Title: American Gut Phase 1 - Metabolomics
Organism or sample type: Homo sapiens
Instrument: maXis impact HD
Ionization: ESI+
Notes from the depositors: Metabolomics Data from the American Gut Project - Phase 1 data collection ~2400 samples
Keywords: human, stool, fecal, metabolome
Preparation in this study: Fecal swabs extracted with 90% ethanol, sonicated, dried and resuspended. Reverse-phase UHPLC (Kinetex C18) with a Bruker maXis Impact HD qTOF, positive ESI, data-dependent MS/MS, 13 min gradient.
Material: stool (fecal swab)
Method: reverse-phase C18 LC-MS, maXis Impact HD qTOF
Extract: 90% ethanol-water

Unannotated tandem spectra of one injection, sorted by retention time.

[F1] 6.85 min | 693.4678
693.467: 10
691.461: 100

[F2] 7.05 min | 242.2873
242.284: 100
202.124: 1
199.139: 2
145.062: 1
85.099: 4
83.085: 1

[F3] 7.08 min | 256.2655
256.263: 100
250.029: 1
238.134: 1
228.031: 1
214.227: 2
175.143: 1
173.171: 2
172.162: 2
158.148: 1
134.073: 1
130.118: 2
116.108: 1
105.067: 2
102.140: 2
95.086: 1
88.074: 2
85.103: 3
85.064: 2
83.088: 1

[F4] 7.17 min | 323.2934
323.297: 100
321.276: 11
321.226: 9
305.281: 10
223.188: 7
199.113: 7
172.119: 9
141.093: 7
137.128: 7
135.119: 12
133.102: 9
124.119: 12
121.101: 16
113.057: 8
110.106: 7
109.103: 9
95.087: 17
91.056: 15
87.044: 13
85.102: 7
81.032: 7
77.039: 8

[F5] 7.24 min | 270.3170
270.317: 100
251.228: 5
229.236: 12
228.232: 52
161.128: 5
158.151: 5
151.108: 5
149.131: 5
123.115: 4
109.097: 8
95.084: 4
84.083: 7

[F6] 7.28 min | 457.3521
457.347: 100
455.332: 6
455.308: 5
441.340: 3
413.342: 3
398.699: 3
371.269: 3
357.268: 3
308.273: 7
307.261: 9
264.015: 5
245.151: 3
219.136: 4
212.210: 3
199.123: 4
165.089: 7
162.021: 3
149.096: 3
135.114: 3
131.090: 3
121.064: 3
79.052: 3

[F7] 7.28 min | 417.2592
417.262: 100
402.305: 6
400.351: 6
381.289: 6
370.757: 6
291.126: 5
290.114: 5
289.249: 11
269.250: 14
235.239: 13
233.066: 5
216.185: 8
201.144: 6
186.149: 6
173.108: 6
162.141: 6
140.151: 5
139.155: 6
121.110: 7
119.082: 6
111.114: 6
95.087: 7

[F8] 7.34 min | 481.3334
479.335: 36
470.805: 3
441.263: 3
285.270: 4
284.268: 35
283.263: 100
265.164: 4
255.231: 5
248.107: 3
235.167: 3
227.205: 4
199.121: 3
188.107: 4
178.117: 4
177.111: 13
177.087: 3
138.897: 3
134.089: 3
133.084: 6
109.097: 4
89.058: 16
88.922: 3

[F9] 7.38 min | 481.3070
481.307: 73
479.337: 19
390.255: 4
309.279: 3
284.270: 14
283.264: 100
240.239: 4
239.145: 3
237.109: 4
230.200: 3
221.140: 5
199.168: 3
199.126: 3
177.107: 5
166.096: 3
161.099: 3
142.849: 4
133.084: 5
123.083: 3
95.087: 3
89.060: 10
87.047: 6

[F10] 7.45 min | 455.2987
455.300: 100
453.315: 15
452.868: 3
439.357: 3
432.817: 4
421.324: 3
377.199: 4
340.710: 4
310.285: 4
283.268: 4
267.177: 4
233.118: 3
231.133: 4
221.225: 3
178.109: 3
171.143: 4
161.136: 4
151.113: 3
132.048: 3
129.110: 3
97.098: 3
87.045: 4

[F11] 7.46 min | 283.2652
283.263: 100
259.900: 2
245.222: 3
242.249: 6
193.191: 3
193.155: 2
175.149: 7
163.148: 2
161.096: 2
159.081: 2
152.146: 2
143.088: 3
133.104: 3
123.071: 3
119.084: 4
107.089: 3
99.072: 3
95.087: 6
89.041: 3
87.045: 5
81.072: 4

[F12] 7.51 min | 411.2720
411.277: 100
409.288: 10
395.337: 12
379.270: 7
354.287: 8
306.914: 8
281.145: 6
247.239: 8
228.184: 6
214.174: 10
201.130: 6
200.126: 7
172.061: 6
165.163: 11
161.131: 6
151.109: 12
131.090: 5
121.099: 8
119.086: 14
110.102: 7
109.102: 11
107.083: 15

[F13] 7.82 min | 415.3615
415.358: 10
413.345: 5
397.332: 3
395.333: 3
311.300: 5
310.285: 5
309.279: 37
265.262: 2
205.126: 9
192.110: 4
191.107: 26
177.091: 7
165.088: 4
161.129: 3
152.078: 14
151.075: 100
150.068: 3
137.131: 3
125.133: 3
123.080: 3
81.070: 3

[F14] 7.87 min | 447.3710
429.370: 7
429.336: 6
427.364: 6
299.290: 6
298.281: 31
297.278: 100
289.212: 6
283.263: 16
268.188: 5
253.248: 5
229.124: 5
211.000: 7
207.108: 6
205.128: 9
195.119: 5
183.174: 8
177.108: 6
171.142: 5
134.104: 6
128.060: 5
85.103: 6
83.084: 7

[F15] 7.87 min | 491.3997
489.398: 9
489.333: 15
489.308: 10
477.376: 7
472.424: 7
341.306: 9
318.277: 9
312.297: 9
311.295: 85
311.252: 12
298.280: 15
297.280: 100
283.264: 11
256.268: 10
227.202: 17
221.037: 9
199.169: 72
190.140: 7
171.136: 39
133.085: 20
89.058: 7
87.042: 14

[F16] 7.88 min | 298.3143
298.311: 45
296.300: 5
258.262: 4
257.270: 13
256.264: 100
159.118: 4
105.129: 2

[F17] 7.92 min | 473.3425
471.321: 8
470.355: 8
407.304: 3
324.328: 5
312.301: 22
311.294: 100
309.280: 3
268.249: 3
255.245: 3
227.199: 7
221.143: 3
200.180: 3
199.169: 8
179.180: 4
177.113: 13
174.074: 4
171.137: 8
133.085: 25
124.080: 3
115.115: 3
89.059: 19
81.072: 4

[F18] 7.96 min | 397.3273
397.327: 100
395.369: 5
393.297: 4
313.258: 5
295.200: 5
265.047: 4
259.235: 3
241.159: 3
231.205: 4
191.141: 6
188.153: 5
185.132: 4
172.132: 6
167.080: 5
163.106: 5
161.136: 5
149.134: 4
131.088: 5
117.959: 5
116.104: 5
85.102: 5
81.070: 4

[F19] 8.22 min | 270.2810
270.279: 100
268.280: 1
254.287: 1
252.267: 2
213.879: 2
154.158: 1
99.120: 1
97.100: 2
95.082: 1
84.078: 1
83.082: 3
81.073: 1

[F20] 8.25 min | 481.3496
481.349: 100
478.429: 4
462.387: 4
461.382: 3
454.096: 3
414.085: 2
341.317: 2
339.270: 2
316.886: 2
313.299: 3
312.299: 22
311.295: 63
302.761: 2
250.195: 3
176.141: 2
175.132: 2
160.076: 4
133.089: 6
121.101: 2
109.100: 2
97.101: 2
97.063: 2

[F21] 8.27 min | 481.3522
481.350: 100
479.342: 10
455.432: 2
444.433: 2
411.483: 3
373.263: 2
363.304: 3
361.287: 3
359.334: 3
341.734: 2
321.253: 3
313.300: 3
312.300: 10
311.293: 39
288.284: 3
283.258: 2
228.229: 3
187.147: 3
152.016: 3
151.072: 2
135.119: 5
109.097: 2

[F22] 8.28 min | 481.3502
481.350: 100
479.333: 24
477.918: 2
461.374: 3
461.334: 2
451.312: 2
425.946: 3
371.848: 2
363.292: 2
312.292: 4
311.294: 9
309.267: 2
283.263: 3
253.237: 2
198.180: 2
185.095: 2
163.157: 2
160.074: 2
151.154: 2
138.139: 2
122.110: 2
87.048: 4

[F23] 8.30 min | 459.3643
459.361: 7
438.373: 3
312.299: 13
311.295: 100
310.283: 5
309.277: 34
307.373: 3
283.260: 16
227.170: 2
225.167: 3
215.177: 3
187.116: 2
184.123: 3
179.182: 3
175.149: 3
165.091: 4
161.135: 2
135.118: 2
131.081: 3
121.069: 3
114.060: 3
93.070: 3

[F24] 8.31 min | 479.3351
479.340: 100
463.315: 7
462.431: 6
402.234: 8
351.330: 6
343.278: 5
329.246: 8
326.315: 5
325.296: 7
315.319: 6
313.874: 6
312.294: 34
311.293: 78
302.283: 6
284.266: 14
283.266: 25
200.173: 7
181.132: 7
173.803: 7
123.122: 11
98.985: 10
85.107: 10

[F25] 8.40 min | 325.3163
323.333: 5
285.297: 23
284.295: 100
266.283: 5
229.196: 3
213.827: 2
201.166: 3
187.149: 3
186.221: 8
139.157: 2

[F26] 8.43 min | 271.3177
189.167: 67
177.164: 73
146.983: 100
85.100: 91

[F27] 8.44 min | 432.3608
432.358: 59
415.366: 8
414.352: 14
403.340: 5
387.051: 5
326.324: 5
325.308: 34
311.288: 5
283.261: 8
192.107: 10
191.107: 100
189.093: 11
165.093: 10
164.085: 22
163.076: 7
152.084: 9
145.070: 5
127.113: 7
110.105: 15
109.099: 27
98.985: 44
81.069: 5

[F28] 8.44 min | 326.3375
326.341: 46
285.299: 24
284.295: 100
266.285: 2
186.221: 4
159.116: 4

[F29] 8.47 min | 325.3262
285.300: 16
284.295: 100
266.288: 2

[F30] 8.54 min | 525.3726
525.377: 100
522.386: 11
354.372: 6
346.357: 5
345.356: 9
330.115: 4
283.257: 5
281.263: 6
272.076: 4
243.177: 5
216.078: 4
205.201: 13
191.036: 4
182.087: 4
171.140: 5
171.113: 4
169.172: 6
163.145: 4
163.076: 4
139.148: 4
117.091: 5
109.102: 4

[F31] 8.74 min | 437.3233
437.322: 88
435.360: 3
383.372: 2
366.454: 2
357.848: 2
319.360: 4
267.175: 7
241.098: 3
221.232: 3
219.133: 2
207.170: 3
161.100: 3
135.120: 3
127.146: 3
123.116: 5
111.115: 3
98.984: 100
97.104: 2
85.102: 3
83.085: 2
81.072: 5
80.976: 3

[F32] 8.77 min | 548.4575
545.385: 7
503.804: 5
413.305: 5
333.097: 4
312.301: 13
311.295: 53
297.282: 6
296.257: 5
256.236: 13
255.232: 75
228.206: 18
227.201: 93
209.141: 5
201.176: 6
200.177: 19
199.169: 100
193.103: 4
177.106: 4
171.138: 62
166.094: 5
149.107: 5
133.101: 5

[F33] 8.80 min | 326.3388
326.341: 100
324.329: 10
299.154: 17
282.261: 12
241.206: 11
186.224: 54
150.048: 15
145.102: 13
125.133: 12

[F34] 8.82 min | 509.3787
509.384: 100
506.441: 9
423.362: 5
364.305: 5
337.285: 4
313.299: 4
312.302: 9
311.295: 9
283.267: 5
277.232: 8
271.151: 6
270.251: 11
263.209: 5
262.272: 5
228.198: 4
227.201: 32
199.169: 7
182.085: 8
175.141: 8
171.118: 5
140.106: 5
87.044: 5

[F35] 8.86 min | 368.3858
368.389: 100
366.270: 5
352.393: 4
326.346: 5
326.310: 5
314.310: 4
284.288: 7
256.266: 11
247.167: 4
185.153: 4
177.110: 3
172.168: 5
159.084: 4
153.067: 4
145.099: 7
144.138: 4
83.070: 4

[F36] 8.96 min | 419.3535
419.355: 100
417.311: 25
400.320: 6
372.365: 5
309.281: 6
294.217: 6
227.202: 31
227.146: 5
224.143: 4
217.200: 4
202.144: 8
198.110: 5
193.096: 6
179.077: 6
175.140: 4
174.045: 6
161.137: 6
154.058: 5
153.157: 6
153.052: 50
149.019: 7
95.086: 7

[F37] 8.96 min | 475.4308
475.433: 9
473.389: 9
473.299: 7
436.358: 14
435.360: 17
403.384: 9
366.196: 5
325.311: 6
296.020: 6
284.259: 5
283.261: 14
273.113: 6
269.295: 7
245.152: 5
227.197: 6
151.096: 11
143.110: 6
121.061: 6
116.991: 16
98.984: 100
91.065: 5
89.061: 11

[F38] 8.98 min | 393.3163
393.318: 100
391.332: 12
377.319: 8
349.295: 14
293.069: 7
269.180: 10
268.189: 9
267.176: 14
254.163: 10
241.155: 7
224.189: 10
209.132: 14
179.179: 12
178.998: 7
174.101: 7
170.103: 15
169.058: 7
123.119: 8
123.095: 9
117.070: 7
116.964: 7
109.101: 8

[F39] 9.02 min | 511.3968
511.403: 100
509.545: 13
509.401: 10
508.560: 32
490.458: 15
467.394: 11
451.415: 9
388.653: 12
327.197: 10
306.237: 12
283.290: 9
281.273: 8
267.167: 8
263.123: 10
256.259: 21
251.274: 9
248.238: 10
228.210: 15
227.197: 52
197.126: 10
117.087: 8
113.135: 8

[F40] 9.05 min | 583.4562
583.454: 100
581.481: 9
581.434: 16
580.425: 11
580.384: 20
549.446: 7
477.328: 7
431.358: 10
401.421: 8
327.291: 8
305.158: 10
284.262: 9
283.267: 11
269.282: 10
258.181: 13
255.228: 10
227.201: 22
206.164: 7
177.116: 7
121.106: 7
109.068: 7
81.070: 9

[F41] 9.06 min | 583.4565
583.454: 100
581.410: 3
581.208: 3
580.889: 12
580.535: 4
580.424: 3
580.381: 3
580.348: 2
563.513: 3
521.453: 3
469.398: 3
401.418: 5
331.338: 3
304.222: 3
232.127: 3
228.242: 3
227.242: 3
227.203: 4
189.996: 3
157.105: 4
119.086: 3
109.075: 3

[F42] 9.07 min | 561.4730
561.480: 6
559.388: 12
558.375: 5
447.266: 4
421.315: 4
367.358: 5
327.340: 7
311.316: 6
310.310: 67
309.335: 5
282.279: 55
255.228: 13
255.177: 4
228.203: 16
227.200: 100
187.077: 5
186.145: 4
184.173: 4
139.110: 4
124.085: 7
95.086: 10
85.102: 5

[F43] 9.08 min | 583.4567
583.458: 100
581.561: 4
581.467: 4
581.393: 10
580.885: 7
580.506: 4
580.452: 4
580.386: 14
563.549: 3
463.425: 4
311.294: 5
283.281: 3
261.166: 4
255.230: 5
199.131: 6
175.144: 3
164.119: 3
119.089: 3
109.104: 5
99.048: 3
97.099: 3
95.084: 3

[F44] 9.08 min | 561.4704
559.383: 27
558.878: 7
558.373: 11
503.338: 9
391.307: 4
337.144: 5
327.338: 13
311.309: 10
310.309: 62
309.329: 9
283.263: 11
282.281: 79
281.289: 5
264.269: 16
255.229: 13
228.203: 11
227.201: 100
227.173: 4
187.136: 5
159.118: 5
124.087: 5
89.061: 5

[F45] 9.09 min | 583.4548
583.454: 100
581.401: 7
580.890: 11
580.395: 13
567.517: 7
392.355: 5
308.304: 5
297.233: 6
255.233: 5
251.280: 6
227.216: 5
210.240: 5
190.131: 6
189.127: 5
177.112: 9
165.130: 6
146.103: 5
135.123: 6
119.085: 5
111.119: 5
97.099: 7
81.067: 7

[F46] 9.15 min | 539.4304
539.430: 100
537.539: 12
524.505: 21
522.483: 14
506.494: 7
482.428: 4
336.009: 4
283.281: 7
282.326: 6
282.283: 11
281.304: 4
270.281: 6
255.227: 6
254.244: 5
252.270: 12
239.230: 4
172.165: 4
142.027: 12
125.137: 4
109.104: 9
102.129: 4
95.070: 5

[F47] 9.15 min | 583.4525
583.452: 100
581.436: 53
581.349: 4
580.313: 2
558.921: 2
357.275: 2
331.948: 2
283.266: 5
261.255: 2
245.230: 2
237.143: 3
235.249: 2
221.157: 2
215.135: 2
199.170: 3
177.161: 2
177.112: 3
159.119: 3
109.101: 2
95.089: 2
89.062: 4
81.065: 3

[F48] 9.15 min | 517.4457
515.349: 21
514.498: 3
489.338: 3
487.437: 4
368.354: 8
367.360: 23
325.297: 3
305.136: 3
271.209: 3
255.228: 6
229.204: 4
228.201: 10
227.202: 100
226.969: 5
221.872: 8
199.170: 7
185.129: 4
174.093: 4
95.086: 6
91.053: 4
87.046: 4
83.083: 4

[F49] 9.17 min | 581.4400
581.440: 100
228.205: 1

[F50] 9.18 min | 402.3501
402.350: 100
400.362: 30
400.301: 4
399.363: 4
299.163: 4
279.194: 4
228.158: 4
197.139: 4
178.093: 5
177.091: 26
174.115: 5
171.120: 4
155.105: 6
150.066: 4
148.093: 5
147.118: 5
138.069: 7
137.061: 22
84.086: 7

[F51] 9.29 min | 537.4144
537.417: 100
523.471: 4
522.484: 8
431.329: 4
407.332: 4
349.313: 3
311.296: 4
309.313: 4
284.293: 5
282.284: 14
268.262: 8
264.268: 4
256.248: 4
255.234: 16
254.244: 4
240.268: 4
226.047: 4
224.248: 3
199.171: 4
199.128: 4
127.111: 5
117.093: 4

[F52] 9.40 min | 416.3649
416.366: 100
414.314: 1
413.371: 2
352.907: 1
219.133: 2
205.122: 2
191.111: 15
177.091: 7
177.064: 1
175.108: 2
167.095: 1
164.117: 1
164.078: 1
152.081: 7
151.197: 1
151.076: 50
150.064: 5
148.097: 2
123.081: 2
121.066: 1
119.067: 1
77.084: 1

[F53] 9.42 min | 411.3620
411.365: 100
409.374: 9
409.324: 9
395.372: 8
386.113: 8
371.882: 9
357.310: 9
313.257: 8
247.173: 8
203.150: 10
202.162: 8
201.130: 7
152.083: 9
151.077: 27
149.098: 8
125.092: 8
122.059: 6
109.064: 28
97.065: 19
83.084: 8
81.070: 9
77.021: 6

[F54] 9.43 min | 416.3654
416.365: 100
414.386: 3
398.349: 2
373.292: 2
331.782: 2
207.083: 2
205.123: 3
192.106: 2
191.104: 7
178.098: 2
177.092: 10
176.083: 4
163.115: 3
163.070: 2
152.082: 5
151.075: 61
150.068: 9
135.117: 2
123.079: 3
122.071: 5
95.084: 3
83.054: 2

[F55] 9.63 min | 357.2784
357.281: 100
261.176: 11
248.165: 7
235.165: 7
233.165: 8
215.177: 12
207.141: 12
201.158: 7
193.119: 10
191.143: 6
177.078: 11
159.123: 9
151.106: 6
149.132: 17
147.118: 8
139.072: 10
137.133: 7
136.115: 7
135.124: 9
133.167: 10
133.100: 13
121.096: 6

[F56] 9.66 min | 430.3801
430.381: 100
359.278: 3
290.241: 3
220.144: 4
219.136: 6
206.127: 5
205.123: 15
191.105: 8
187.111: 3
186.104: 3
178.094: 3
177.086: 6
166.096: 10
165.091: 92
164.083: 6
163.113: 11
149.095: 4
137.096: 4
135.120: 3
121.066: 5
109.089: 3
85.101: 4

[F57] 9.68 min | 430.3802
430.379: 100
428.395: 5
411.365: 2
317.241: 3
303.240: 2
289.221: 4
216.988: 3
205.122: 12
191.108: 4
190.136: 2
166.092: 7
165.091: 43
164.083: 8
163.104: 2
153.834: 2
150.100: 2
149.102: 2
135.081: 3
121.099: 2
121.064: 4
119.088: 4
85.099: 2

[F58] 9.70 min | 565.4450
565.447: 100
563.516: 5
563.348: 5
562.324: 13
552.528: 5
550.514: 7
507.417: 6
473.348: 3
326.266: 7
310.311: 8
305.222: 8
300.297: 7
284.292: 5
283.273: 4
282.277: 21
282.149: 3
264.265: 4
264.245: 4
252.264: 4
227.205: 4
203.934: 4
160.090: 4

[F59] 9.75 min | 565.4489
565.449: 100
562.329: 9
561.322: 4
550.516: 6
539.525: 5
532.503: 9
509.473: 4
502.472: 4
502.307: 4
473.338: 7
326.269: 4
310.304: 4
310.280: 4
300.290: 15
283.279: 10
283.255: 5
282.277: 14
240.267: 6
227.199: 5
201.128: 5
198.221: 4
121.102: 4

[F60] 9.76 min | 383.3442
383.346: 100
381.335: 15
369.333: 5
338.281: 8
298.312: 11
213.143: 18
201.128: 9
187.123: 21
186.115: 22
172.098: 10
109.070: 10
